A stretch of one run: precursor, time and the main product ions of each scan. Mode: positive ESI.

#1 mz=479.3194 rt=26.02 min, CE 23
140.8333 <37>
175.1069 <38>
185.8520 <37>
219.2742 <36>
228.9583 <81>
228.9736 <100>
252.0965 <41>
343.9800 <36>
408.7323 <40>

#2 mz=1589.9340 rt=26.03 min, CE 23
159.6427 <72>
161.0876 <72>
176.7628 <79>
232.4153 <77>
279.4096 <72>
320.6770 <72>
462.9954 <81>
465.4761 <81>
572.0625 <85>
620.6760 <79>
624.4163 <84>
881.5045 <100>
1191.7740 <81>
1433.0179 <81>

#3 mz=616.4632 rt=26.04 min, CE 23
201.8482 <97>
228.9656 <80>
261.8101 <76>
265.1546 <79>
297.9240 <78>
304.3616 <73>
498.8699 <100>

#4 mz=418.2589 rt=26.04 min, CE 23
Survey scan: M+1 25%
74.9945 <77>
140.0112 <78>
146.1492 <81>
185.9193 <100>
301.7340 <77>
317.6646 <84>
336.4154 <77>

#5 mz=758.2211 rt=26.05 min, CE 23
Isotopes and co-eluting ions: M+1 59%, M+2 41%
88.9782 <7>
149.0453 <11>
202.0894 <10>
221.0848 <16>
225.0431 <6>
228.9372 <6>
239.0954 <22>
281.0507 <38>
295.1031 <10>
299.0616 <100>
341.0175 <8>
355.0701 <44>
359.0282 <36>
369.1224 <7>
370.4007 <6>
415.0367 <54>
429.0885 <59>
503.1076 <60>

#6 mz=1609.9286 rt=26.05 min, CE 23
192.6754 <88>
205.8123 <87>
324.5868 <92>
506.7376 <100>
814.0786 <92>
1349.1824 <97>

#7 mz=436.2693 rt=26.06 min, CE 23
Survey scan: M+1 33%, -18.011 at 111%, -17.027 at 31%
118.1050 <43>
129.0730 <58>
154.9431 <46>
202.0894 <100>

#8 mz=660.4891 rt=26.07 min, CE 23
88.9782 <75>
89.0598 <100>
157.0432 <73>
163.0774 <73>
271.1195 <75>
554.4511 <66>
567.9352 <92>

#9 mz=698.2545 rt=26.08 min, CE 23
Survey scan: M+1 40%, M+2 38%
114.8928 <29>
115.8510 <25>
127.0176 <21>
228.9657 <100>
348.2099 <21>
369.1222 <41>
393.3506 <22>
491.3720 <23>
624.4475 <27>
682.0237 <25>

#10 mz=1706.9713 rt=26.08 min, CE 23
171.2257 <26>
172.0258 <26>
228.9608 <100>
375.8367 <28>
411.9547 <29>
504.4841 <29>
710.4203 <40>
845.1908 <30>
1663.9998 <26>

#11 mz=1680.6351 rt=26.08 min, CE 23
182.9950 <44>
202.0893 <100>
228.9653 <77>
273.3079 <64>
307.8535 <43>
315.9352 <51>
383.7019 <51>
396.3178 <46>
532.2449 <44>
575.4271 <45>
620.1132 <43>
698.6990 <52>
886.9301 <44>
998.2859 <50>
1014.0146 <48>
1497.9996 <44>
1592.1703 <47>
1626.9839 <53>

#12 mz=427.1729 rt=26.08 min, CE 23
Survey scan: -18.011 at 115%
73.9360 <20>
165.1540 <22>
166.1702 <19>
207.9701 <23>
356.7794 <22>
427.1721 <100>

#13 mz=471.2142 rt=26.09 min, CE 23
64.0070 <16>
93.0550 <16>
98.9065 <18>
135.0184 <17>
173.1778 <17>
219.1852 <18>
228.9688 <76>
282.9086 <17>
471.2143 <100>

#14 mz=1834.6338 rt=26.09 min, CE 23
150.6873 <71>
159.4483 <75>
228.9697 <100>
417.7935 <81>
418.2374 <79>
422.8179 <94>
959.3499 <83>
994.3171 <73>
1601.2712 <84>

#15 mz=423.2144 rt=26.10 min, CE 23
58.0303 <7>
76.1063 <6>
85.8757 <5>
119.0922 <6>
228.9602 <7>
232.0447 <6>
334.6656 <7>
423.2136 <100>

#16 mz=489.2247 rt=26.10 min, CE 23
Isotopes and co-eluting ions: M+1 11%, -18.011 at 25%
69.9299 <5>
105.0988 <5>
232.9039 <5>
261.1299 <5>
277.7405 <5>
400.9837 <6>
451.3516 <6>
489.2254 <100>

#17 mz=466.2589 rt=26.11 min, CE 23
69.0042 <100>
88.9783 <94>
289.0752 <91>
378.4125 <93>
406.0314 <97>

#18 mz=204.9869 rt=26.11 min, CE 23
80.9478 <12>
178.1152 <12>
192.2426 <10>
204.9869 <100>

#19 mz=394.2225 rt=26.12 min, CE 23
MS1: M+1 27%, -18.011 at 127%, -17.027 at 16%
73.8943 <49>
77.9582 <44>
79.0703 <52>
88.9782 <100>
108.8769 <52>
115.0316 <54>
166.1316 <45>
172.9443 <47>
228.9649 <75>
231.7667 <48>

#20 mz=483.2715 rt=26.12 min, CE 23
55.0188 <95>
92.9829 <90>
97.1272 <98>
117.0905 <100>
203.0692 <88>
353.7549 <95>

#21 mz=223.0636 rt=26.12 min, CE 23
55.9255 <29>
66.0412 <21>
67.9305 <22>
203.1977 <26>
223.0637 <100>

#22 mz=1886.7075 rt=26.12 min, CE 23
172.6333 <85>
183.8799 <97>
185.7122 <94>
224.6896 <100>
1666.7831 <96>
1805.1458 <91>

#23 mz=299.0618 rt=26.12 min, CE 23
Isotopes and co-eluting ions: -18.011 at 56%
124.9087 <53>
141.0163 <59>
225.1284 <85>
299.0610 <100>

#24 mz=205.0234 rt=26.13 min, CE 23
65.0496 <8>
88.9782 <21>
126.8778 <9>
179.1064 <8>
205.0232 <100>

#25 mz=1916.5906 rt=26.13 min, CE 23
161.4284 <72>
163.1386 <74>
185.8073 <89>
228.9622 <83>
244.3013 <83>
277.5300 <90>
780.3677 <100>
873.2667 <81>
1382.7848 <89>

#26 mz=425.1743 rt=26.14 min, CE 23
54.9185 <38>
84.8907 <36>
88.9784 <58>
126.0978 <34>
133.1113 <43>
140.8650 <39>
202.0895 <72>
372.4519 <37>
425.1736 <100>

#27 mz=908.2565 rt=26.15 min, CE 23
99.0755 <50>
134.1169 <46>
186.8800 <52>
202.0894 <100>
228.9687 <61>
261.8098 <52>
429.0887 <79>
455.2047 <61>
559.5018 <63>
614.6464 <51>

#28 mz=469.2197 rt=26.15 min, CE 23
174.1334 <27>
263.0575 <21>
328.6516 <24>
428.0905 <31>
469.2198 <100>

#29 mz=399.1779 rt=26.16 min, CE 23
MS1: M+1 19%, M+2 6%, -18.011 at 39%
52.9141 <2>
53.9469 <2>
64.9776 <3>
138.9274 <2>
199.0717 <2>
203.9428 <2>
228.9707 <2>
279.1107 <2>
399.1777 <100>

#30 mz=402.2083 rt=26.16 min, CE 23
65.9955 <100>
67.9740 <98>
184.2017 <83>
255.9804 <82>
334.7188 <97>
358.1277 <91>
382.6758 <98>

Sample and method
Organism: Homo sapiens
Acquired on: Thermo Orbitrap Exploris 240
Material: cultured fibroblast cells
Time: 24 hours post infection
Strain: HFF-hTERT fibroblasts
Treatment: HCMV infection (TB40/E-GFP)
Sample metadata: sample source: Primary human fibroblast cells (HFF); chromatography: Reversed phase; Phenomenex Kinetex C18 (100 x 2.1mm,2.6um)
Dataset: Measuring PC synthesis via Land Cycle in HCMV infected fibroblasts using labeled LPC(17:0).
